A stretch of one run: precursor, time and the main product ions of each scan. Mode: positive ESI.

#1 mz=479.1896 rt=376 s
mz,intensity
107.0852,30
153.0537,35
253.1222,32
261.1120,31
269.1171,38
295.1330,38
297.1491,33
309.1121,46
309.1477,32
311.1272,36
313.1074,42
313.1440,54
317.1398,39
323.1279,36
327.1234,48
327.1604,30
337.1436,39
341.1394,50
341.1749,43
355.1183,38
355.1553,47
359.1483,45
369.1333,55
369.1720,32
373.1659,34
383.1443,50
387.1450,43
387.1817,31
401.1547,62
405.1590,40
419.1720,66
433.1934,39
435.1972,32
447.1252,38
447.1676,100
461.1816,92

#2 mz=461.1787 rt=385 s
mz,intensity
257.1169,1
281.1160,1
309.1118,2
309.1494,1
323.1285,2
323.1642,2
325.1440,1
327.1581,2
337.1428,2
341.1376,3
351.1227,1
351.1590,2
355.1537,3
355.1906,2
365.1751,1
369.1345,2
369.1713,2
373.1632,2
383.1463,3
383.1864,3
387.1455,2
387.1807,1
397.1660,2
399.1770,2
401.1541,2
401.2022,2
411.1440,1
415.1685,2
415.2129,2
417.1895,3
425.1975,1
429.1513,3
429.1974,2
443.1618,3
443.2172,2
461.1777,100

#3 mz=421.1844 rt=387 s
mz,intensity
229.1213,32
241.1229,33
255.1005,34
255.1370,35
257.1154,31
259.1317,34
269.1160,50
273.1119,33
283.1330,63
287.1284,50
297.1141,32
297.1492,62
301.1122,46
301.1437,59
311.1290,51
315.1240,60
315.1596,76
317.1351,30
325.1444,65
329.1394,89
329.1744,41
333.1362,30
343.1180,40
343.1552,100
343.1911,30
347.1484,61
357.1311,34
357.1707,48
361.1291,43
361.1662,93
371.1505,53
375.1821,48
385.1616,35
389.1155,45
389.1585,77
403.1739,78

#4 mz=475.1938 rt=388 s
mz,intensity
229.1207,41
245.1174,37
267.1383,37
281.1169,42
295.1321,40
309.1488,50
313.1435,37
323.1642,40
327.1239,35
327.1592,44
337.1429,56
341.1396,36
341.1766,41
343.1556,38
351.1234,47
351.1602,58
355.1561,47
365.1407,55
369.1345,46
369.1716,81
379.1549,42
383.1477,71
383.1862,39
387.1844,44
397.1662,99
397.2045,40
401.1574,63
411.2195,34
415.1773,79
425.1634,44
429.1897,68
431.1684,62
431.2112,59
443.1327,55
443.1752,100
457.1844,96

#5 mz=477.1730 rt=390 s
mz,intensity
53.0192,100
53.0231,42
243.1008,24
283.1322,24
297.1123,29
297.1481,30
311.1272,27
311.1634,26
325.1059,24
325.1441,26
329.1385,28
339.1227,35
339.1565,38
353.1393,41
353.1734,37
357.1332,36
357.1708,25
367.1530,35
371.1470,32
371.1827,34
381.1697,38
385.1280,24
385.1653,34
389.1602,25
399.1816,49
403.1762,24
413.1967,25
417.1475,46
417.1926,31
427.1754,33
431.2063,24
433.1792,45
445.1381,58
445.1954,49
459.1644,39
459.2085,40

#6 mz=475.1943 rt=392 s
mz,intensity
151.0746,40
277.1230,40
281.1151,46
295.1320,50
307.1693,43
309.1466,49
323.1270,43
323.1631,50
327.1602,63
337.1423,49
341.1735,42
351.1210,46
351.1589,87
355.1524,73
355.1893,41
357.1693,48
365.1381,59
369.1690,84
369.2057,42
379.1528,47
379.1921,48
383.1486,45
383.1848,58
397.1644,76
401.1572,79
411.1781,60
415.1370,54
415.1747,77
425.1598,47
429.1894,56
431.1669,57
431.2059,49
439.2109,46
443.1323,58
443.1761,100
457.1811,95

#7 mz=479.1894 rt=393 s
mz,intensity
217.0845,2
245.1158,2
257.1160,2
259.0949,2
267.1369,2
281.1167,2
283.1315,2
299.1264,3
309.1091,2
313.1420,3
323.1257,3
323.1625,2
327.1571,3
331.1544,2
341.1375,4
345.1325,2
355.1531,2
359.1473,2
365.1360,2
369.1305,2
369.1698,2
373.1659,2
383.1476,3
383.1851,2
387.1432,3
387.1802,2
401.1566,3
411.1798,2
417.1860,2
419.1708,4
429.1539,2
433.1891,2
435.2070,3
447.1621,6
461.1732,6
479.1932,100

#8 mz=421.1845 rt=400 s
mz,intensity
241.1213,4
255.1010,4
255.1371,5
259.1326,5
265.1225,4
269.1161,5
269.1534,4
273.1087,4
273.1481,4
283.1336,7
287.1283,4
297.1130,4
297.1489,7
301.1084,5
301.1452,7
311.1293,7
315.1238,5
315.1600,8
325.1447,7
329.1036,5
329.1398,10
329.1753,4
343.1186,4
343.1556,13
343.1901,4
347.1516,6
357.1719,6
361.1293,5
361.1670,12
371.1510,9
375.1806,7
377.1592,5
389.1215,4
389.1620,12
403.1731,10
421.1897,100

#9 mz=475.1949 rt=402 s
mz,intensity
203.1051,2
257.1165,2
293.1521,2
295.1326,2
309.1127,2
309.1498,2
323.1635,2
329.1378,2
337.1430,3
341.1384,2
351.1585,3
355.1537,3
355.1904,2
365.1387,2
369.1699,2
369.2073,2
379.1524,2
379.1911,2
383.1467,3
383.1846,2
387.1795,2
397.1612,4
401.1608,2
411.1790,2
413.1920,2
415.1736,3
415.2133,2
425.1587,2
429.1850,3
431.1657,2
431.2080,3
439.1754,2
443.1710,3
457.1792,4
457.2249,2
475.2001,100

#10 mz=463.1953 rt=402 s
mz,intensity
229.1222,37
231.1012,35
269.1169,38
297.1111,35
297.1479,57
311.1275,42
311.1642,51
321.1477,38
325.1081,40
325.1437,68
327.1583,42
329.1389,48
339.1222,46
339.1596,70
343.1537,67
353.1392,68
353.1750,37
357.1332,56
357.1706,70
367.1545,68
371.1479,66
371.1868,40
381.1711,38
385.1659,95
385.2027,36
387.1826,40
389.1607,42
399.1837,35
401.1964,56
403.1754,77
417.1892,41
419.1689,43
419.2129,58
431.1317,38
431.1707,79
445.1829,100

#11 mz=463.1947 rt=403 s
mz,intensity
149.0958,35
173.0961,40
219.1029,39
245.1177,36
259.1342,37
279.1389,41
283.1348,51
297.1144,43
297.1494,37
307.1353,42
311.1301,51
325.1453,77
327.1593,35
329.1406,45
339.1246,48
339.1610,71
343.1558,74
353.1396,52
353.1780,39
357.1714,63
367.1510,62
371.1528,54
385.1646,90
389.1655,49
399.1819,41
401.1975,38
403.1748,76
413.1631,42
417.1935,38
419.1680,48
419.2102,52
427.1789,36
431.1325,40
431.1723,99
445.1810,100
445.2289,47

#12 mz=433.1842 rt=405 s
mz,intensity
253.1230,3
267.1032,2
267.1370,3
271.1317,3
281.1169,2
285.1482,3
295.1327,4
297.1482,2
299.1278,3
309.1488,3
313.1069,3
313.1437,6
323.1277,3
323.1641,3
327.1226,3
327.1593,5
337.1432,4
341.1382,5
341.1755,4
345.1692,3
355.1542,8
355.1905,4
359.1488,4
359.1863,3
369.1698,3
373.1270,3
373.1659,8
373.2068,2
383.1490,4
387.1794,6
389.1554,3
389.1947,3
401.1582,6
415.1702,6
415.2231,3
433.1880,100

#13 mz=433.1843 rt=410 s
mz,intensity
267.1382,3
281.1169,3
285.1481,3
295.1327,4
297.1482,2
299.1609,2
309.1484,3
311.1669,2
313.1072,2
313.1437,5
323.1277,4
323.1644,2
327.1225,3
327.1596,6
337.1429,4
337.1796,3
341.1385,5
341.1750,4
345.1699,2
355.1542,8
355.1908,4
359.1499,3
369.1703,4
369.2074,2
371.1837,2
373.1280,3
373.1654,8
383.1467,4
383.1825,2
387.1812,5
389.1555,2
389.1948,3
401.1569,7
415.1702,5
415.2193,3
433.1866,100

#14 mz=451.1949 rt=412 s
mz,intensity
123.0797,35
151.0745,34
215.1057,37
243.1373,34
257.1169,46
271.0937,44
271.1305,54
285.1124,48
285.1458,63
287.1276,41
295.1315,46
299.1275,62
301.1419,34
309.1476,41
313.1068,44
313.1429,96
323.1295,46
327.1223,58
327.1587,66
331.1540,78
341.1387,90
341.1749,35
345.1360,36
345.1724,42
355.1536,72
355.1905,35
359.1502,91
373.1645,100
377.1631,57
387.1796,42
391.1772,85
401.1596,42
405.1975,49
407.2024,37
419.1696,75
433.1836,60

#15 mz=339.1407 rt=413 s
mz,intensity
173.0964,18
177.0909,17
191.1067,16
201.0910,23
217.1228,20
219.1019,21
223.1130,23
227.1062,17
233.1174,18
237.0921,19
237.1281,25
243.1025,20
251.1069,49
251.1436,46
253.1230,20
261.1123,18
261.1492,20
265.0852,24
265.1237,42
265.1609,30
267.1393,18
269.1528,17
279.0991,68
279.1396,100
283.1355,25
293.1128,43
293.1530,62
295.1334,23
297.1144,37
297.1502,47
307.1320,18
311.1279,57
311.1627,52
321.1133,16
321.1462,54
321.1796,16

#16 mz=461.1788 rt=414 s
mz,intensity
203.1052,1
281.1498,1
295.1317,2
309.1118,2
309.1468,2
313.1416,1
323.1261,2
323.1631,2
327.1201,2
337.1416,2
337.1784,2
341.1364,3
341.1735,2
351.1577,2
355.1538,2
355.1873,2
365.1736,2
369.1309,2
369.1690,2
383.1526,2
383.1871,3
387.1449,1
387.1787,2
397.1995,1
401.1549,3
401.2009,2
411.1823,2
415.1733,2
415.2151,2
417.1869,3
425.1944,2
429.1500,3
429.1929,2
443.1576,3
443.2133,2
461.1747,100

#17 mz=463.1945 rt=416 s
mz,intensity
165.0905,2
241.1236,2
257.1176,2
283.1334,2
297.1128,2
297.1500,2
299.1282,2
307.1702,2
311.1291,3
311.1666,2
325.1447,3
325.1806,2
339.1237,2
339.1610,3
339.1971,2
343.1551,3
353.1399,4
353.1761,2
357.1355,2
357.1718,3
367.1547,3
367.1934,2
371.1510,4
371.1872,2
385.1629,4
385.2038,3
389.1611,2
401.1971,2
403.1757,4
413.1630,2
417.1926,2
419.1606,3
419.2099,2
431.1700,4
445.1813,3
463.2001,100

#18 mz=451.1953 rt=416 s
mz,intensity
173.0953,41
215.1053,38
219.1010,34
231.1008,41
267.1383,41
281.1175,40
285.1124,53
285.1457,49
287.1289,39
295.1324,35
299.1275,60
301.1448,48
303.1597,38
313.1069,55
313.1430,61
317.1387,36
323.1283,34
327.1226,57
327.1594,65
331.1551,50
341.1387,90
341.1746,48
345.1697,67
355.1179,39
355.1544,72
359.1489,78
363.1501,36
373.1642,85
377.1607,47
387.1831,34
391.1815,54
401.1579,49
405.2007,47
407.1684,40
419.1684,100
433.1863,64

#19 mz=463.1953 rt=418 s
mz,intensity
241.1205,2
257.1524,2
283.1313,2
285.1477,2
297.1469,2
307.1351,3
311.1266,2
311.1631,2
325.1050,2
325.1420,4
329.1379,2
339.1216,3
339.1592,3
343.1167,2
343.1532,3
353.1375,3
353.1742,2
357.1677,3
357.2059,2
367.1536,3
367.1900,2
371.1467,3
371.1848,2
385.1640,4
385.2022,2
389.1591,2
401.1952,2
403.1779,3
413.1597,2
417.1865,2
419.1602,3
419.2043,2
431.1687,5
445.1786,3
445.2246,2
463.2004,100

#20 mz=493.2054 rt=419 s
mz,intensity
167.0678,51
215.1048,51
229.1204,43
231.0999,52
235.0936,48
241.1214,44
257.1151,52
295.1299,54
299.1266,49
313.1039,52
313.1411,46
327.1574,65
329.1366,60
337.1410,53
341.1365,63
341.1738,47
345.1349,59
351.1574,50
355.1531,81
365.1357,50
369.1681,65
369.2044,49
373.1645,58
383.1465,48
397.1642,46
401.1573,64
415.1747,64
419.1734,54
433.1896,100
443.1706,45
447.2020,56
449.1788,50
461.1402,72
461.1870,92
475.1891,84
479.9980,64

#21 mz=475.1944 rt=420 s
mz,intensity
259.1321,2
267.1377,1
281.1171,1
283.1334,2
295.1330,2
311.1275,1
323.1640,1
327.1242,2
329.1385,2
337.1426,3
341.1404,2
341.1768,1
351.1591,2
351.1961,1
355.1550,3
365.1391,2
365.1723,2
369.1711,3
369.2084,2
379.1557,2
379.1920,2
383.1493,2
383.1865,2
397.1611,3
397.2047,3
401.1607,2
411.2153,2
415.1746,4
425.1974,1
429.1866,3
431.1656,1
431.2075,3
443.1680,5
457.1765,4
457.2358,3
475.1972,100

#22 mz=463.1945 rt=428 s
mz,intensity
163.0741,1
243.0999,1
243.1375,1
245.1152,2
283.1318,2
297.1109,2
297.1467,2
311.1267,2
315.1595,2
325.1417,3
325.1772,2
329.1385,1
339.1217,2
339.1581,2
343.1534,3
353.1371,3
353.1745,2
357.1697,2
367.1534,2
367.1895,1
371.1482,3
381.1670,2
385.1613,3
385.1999,2
389.1589,2
399.1800,2
403.1756,3
413.1588,2
417.1924,2
419.1653,1
419.2037,2
431.1690,4
431.2120,2
445.1755,3
445.2252,2
463.1980,100

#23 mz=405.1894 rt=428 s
mz,intensity
239.1075,4
243.1358,4
245.1152,4
253.1226,6
257.1169,5
257.1526,6
267.1373,8
271.0949,4
271.1318,5
281.1165,4
281.1529,6
285.1125,7
285.1487,10
295.1328,6
299.1282,8
299.1644,11
309.1491,8
313.1079,6
313.1439,11
313.1797,4
317.1751,5
327.1242,8
327.1600,17
331.1187,6
331.1559,8
341.1392,5
341.1754,7
345.1343,10
345.1705,16
355.1521,11
359.1511,5
359.1871,9
373.1282,8
373.1660,13
387.1820,14
405.1939,100

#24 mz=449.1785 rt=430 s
mz,intensity
257.1177,2
269.1167,2
283.1339,2
287.1297,2
297.1131,2
297.1475,2
311.1291,3
311.1645,3
325.1446,3
325.1812,2
329.1395,3
329.1763,2
339.1237,2
339.1602,3
343.1548,2
353.1389,2
353.1758,3
357.1305,2
357.1704,3
361.1650,2
371.1471,3
371.1837,4
375.1462,2
375.1824,2
385.1606,2
385.2034,3
389.1552,3
389.2021,2
399.1813,2
403.1688,2
403.2173,2
405.1877,3
417.1471,5
417.1999,2
431.2117,3
449.1740,100

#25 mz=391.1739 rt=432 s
mz,intensity
149.0229,8
225.1264,3
229.1210,5
239.1079,3
243.1010,3
243.1362,4
253.1213,4
257.1166,5
267.1376,4
271.0956,3
271.1310,8
281.1161,3
285.1136,4
285.1496,9
295.1339,6
299.1297,8
299.1661,6
303.1611,4
313.1448,11
313.1814,5
317.1400,5
317.1765,4
327.1606,4
327.1965,4
331.1559,13
331.1920,3
341.1404,6
341.1767,3
345.1720,7
345.2072,4
359.1505,10
359.1882,4
373.1656,9
373.2031,5
384.0001,4
391.1761,100

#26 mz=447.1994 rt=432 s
mz,intensity
243.1380,32
257.1167,32
281.1544,33
287.1279,32
295.1335,38
309.1134,31
309.1494,58
313.1439,40
323.1294,38
323.1649,61
327.1244,40
327.1601,63
337.1448,41
337.1809,35
341.1384,50
341.1763,75
351.1602,63
355.1195,31
355.1555,82
355.1909,36
369.1340,39
369.1712,100
369.2077,43
373.1659,54
383.1877,42
385.2001,36
387.1390,34
387.1810,96
397.1636,55
401.1963,43
403.1662,39
403.2113,32
411.1805,33
415.1757,88
429.1873,57
429.2292,33

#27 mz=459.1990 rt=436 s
mz,intensity
51.0180,4
51.0220,6
135.0806,2
283.1339,2
307.1332,3
307.1705,2
321.1495,3
325.1456,2
335.1652,2
339.1246,2
339.1611,5
349.1453,2
353.1401,3
353.1768,5
363.1613,3
363.1989,2
367.1524,4
367.1887,3
371.1866,2
381.1716,4
381.2080,2
385.1649,3
385.2036,2
395.1863,2
395.2245,2
399.1353,3
399.1817,5
409.1668,3
413.1909,3
413.2356,2
415.2127,3
427.1719,5
427.2160,2
441.1838,4
441.2409,3
459.2055,100

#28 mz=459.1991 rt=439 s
mz,intensity
51.0181,4
51.0221,6
121.1005,2
173.0956,2
279.1372,2
297.1510,3
311.1259,2
321.1484,3
321.1858,2
325.1803,3
335.1265,2
335.1635,2
339.1224,2
339.1594,3
349.1441,2
353.1384,2
353.1751,5
353.2107,2
357.1697,3
363.1576,3
367.1541,4
371.1857,2
381.1697,5
381.2067,2
385.1636,3
395.1858,3
399.1371,3
399.1800,5
399.2179,2
413.1931,3
413.2378,3
415.2132,3
427.1752,4
441.1861,5
441.2386,3
459.2047,100

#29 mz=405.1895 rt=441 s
mz,intensity
243.1003,6
243.1375,5
245.1160,4
253.1216,5
257.1154,5
257.1527,4
259.1317,4
267.1375,9
271.1321,7
275.1242,5
281.1163,5
281.1528,4
285.1109,6
285.1470,11
295.1319,6
299.1267,7
299.1626,10
305.1370,6
309.1471,7
313.1068,4
313.1426,13
313.1786,5
317.1377,4
317.1718,5
327.1230,5
327.1580,16
331.1537,8
341.1740,6
345.1330,6
345.1690,17
355.1533,8
359.1849,10
373.1249,5
373.1630,13
387.1788,11
405.1927,100

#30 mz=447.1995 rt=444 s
mz,intensity
177.0905,2
241.1222,2
267.1384,2
281.1527,3
285.1123,3
285.1493,2
295.1334,4
299.1273,3
299.1639,3
309.1489,4
311.1644,2
313.1443,3
323.1287,2
323.1649,5
327.1239,2
327.1597,6
337.1453,5
341.1395,3
341.1749,5
351.1590,4
355.1552,6
355.1915,3
369.1707,7
369.2079,3
373.1658,3
383.1861,3
387.1374,3
387.1827,6
397.1600,4
397.2094,3
401.1940,4
403.1670,3
403.2130,3
415.1739,6
429.1870,6
447.2061,100

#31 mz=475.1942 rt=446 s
mz,intensity
191.1068,1
217.1235,1
293.1552,2
295.1338,2
309.1493,1
323.1294,2
323.1653,2
337.1441,2
337.1813,2
341.1763,1
351.1606,2
351.1972,2
355.1544,2
355.1927,1
365.1774,2
369.1723,2
369.2091,2
379.1547,2
379.1896,3
383.1510,2
383.1878,2
387.1804,2
397.1620,3
397.2052,2
401.1977,2
411.2215,1
413.1974,2
415.1710,3
415.2217,2
429.2293,1
431.2047,4
443.1620,4
443.2126,2
457.1852,2
457.2283,3
475.1923,100

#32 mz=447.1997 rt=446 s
mz,intensity
267.1382,2
269.1163,2
281.1543,4
285.1487,2
295.1328,3
309.1489,5
313.1444,4
323.1278,3
323.1649,4
327.1240,3
327.1607,5
337.1440,4
337.1808,3
341.1391,3
341.1766,5
351.1602,5
351.1971,2
355.1548,6
355.1926,2
369.1713,8
369.2082,3
373.1624,4
383.1837,3
383.2227,2
385.1987,3
387.1431,2
387.1818,5
387.2192,3
397.1624,4
401.1954,4
403.1693,3
411.1808,2
415.1736,7
429.1860,5
429.2380,3
447.2056,100

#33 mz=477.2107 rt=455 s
mz,intensity
53.0192,71
53.0231,100
163.0754,34
165.0905,33
195.1012,32
203.1062,40
245.1180,32
293.1193,32
297.1457,52
301.1427,37
311.1285,38
311.1642,44
321.1485,35
325.1432,44
339.1238,38
339.1596,67
343.1553,35
353.1387,45
353.1773,36
357.1709,47
367.1541,64
367.1923,46
371.1515,31
371.1866,42
381.1649,54
385.1642,57
399.1765,55
403.1763,38
415.2105,32
417.1924,70
431.2059,39
433.1844,44
433.2199,44
441.1930,38
445.1878,84
459.1974,63

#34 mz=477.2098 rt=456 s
mz,intensity
53.0192,75
53.0232,100
145.1010,29
163.0756,31
179.1069,37
207.1015,33
217.0854,35
241.1230,31
245.1173,41
297.1487,34
307.1336,31
311.1651,30
321.1497,34
325.1438,58
339.1546,52
343.1560,36
349.1463,30
353.1763,51
357.1736,39
367.1548,53
367.1920,36
371.1507,38
381.1715,42
381.2083,31
385.1642,62
385.2036,37
399.1836,35
399.2174,43
403.1803,36
417.1900,54
427.1767,33
431.2105,30
433.1833,40
433.2244,43
445.1870,87
459.1985,73

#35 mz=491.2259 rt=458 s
mz,intensity
133.1010,3
165.0901,4
203.1053,3
205.0848,3
215.1057,3
231.1013,3
241.1215,4
243.1381,3
297.1487,3
299.1287,4
311.1277,4
325.1423,4
339.1603,5
353.1747,5
357.1701,3
363.1597,3
367.1537,4
367.1903,5
371.1862,5
381.1708,4
385.1669,3
389.1563,3
395.1880,4
399.1820,4
413.1998,5
417.1926,4
431.2105,5
441.1923,3
445.2220,4
447.1985,5
447.2397,3
459.1642,6
459.2088,6
473.2196,7
479.9981,6
491.2286,100

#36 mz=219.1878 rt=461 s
mz,intensity
159.1162,1
219.1864,100

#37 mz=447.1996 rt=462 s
mz,intensity
177.0907,2
243.1380,2
267.1389,2
281.1546,2
295.1332,3
295.1696,2
299.1279,2
309.1493,4
313.1441,3
323.1296,2
323.1655,3
327.1247,3
327.1607,4
337.1451,4
341.1399,3
341.1761,4
351.1602,4
355.1559,5
355.1920,2
359.1868,2
369.1715,6
369.2079,3
373.1656,2
373.2032,2
383.1862,2
387.1447,2
387.1800,5
387.2191,2
397.1660,2
401.1953,3
403.2106,3
415.1710,5
415.2237,2
429.1862,4
429.2358,3
447.2039,100

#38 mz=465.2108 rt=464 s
mz,intensity
119.0843,46
123.0796,54
179.1046,47
189.0892,46
201.0895,55
205.0845,71
227.1049,56
241.1212,50
243.1359,47
245.1142,45
255.1370,60
269.1520,52
285.1472,81
295.1307,62
299.1262,63
299.1635,61
309.1461,54
313.1060,59
313.1432,93
327.1608,95
335.1837,86
337.1412,85
341.1366,81
341.1736,49
345.1706,60
355.1552,83
369.1693,67
373.1653,78
387.1833,85
391.1765,58
405.1940,64
415.1736,46
419.2109,75
433.1852,100
447.2078,95
455.9974,61

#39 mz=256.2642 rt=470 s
mz,intensity
160.0300,1
184.0303,1
188.0253,1
196.0310,1
208.0303,1
212.0246,1
220.0299,1
226.0409,1
236.0250,2
240.0201,1
256.2626,100

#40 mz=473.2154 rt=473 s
mz,intensity
201.0906,2
229.1222,2
241.1217,2
267.1389,2
285.1132,2
309.1490,2
311.1648,2
321.1465,2
335.1658,2
337.1452,2
339.1607,2
349.1808,3
353.1375,2
353.1755,4
363.1607,2
363.1959,2
367.1551,2
367.1914,3
377.1752,2
381.1706,3
381.2081,2
395.1849,4
395.2237,2
399.1811,2
409.2034,2
413.1591,2
413.1977,3
427.2130,2
429.1883,2
429.2320,3
441.1916,4
455.2010,3
455.2464,2
456.0038,2
457.0043,2
473.2224,100

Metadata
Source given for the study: environmental samples
Instrument: Q Exactive
Setting: Eastern Tropical North Pacific, deep water (>500 m)
Material: deep seawater dissolved organic matter
Study: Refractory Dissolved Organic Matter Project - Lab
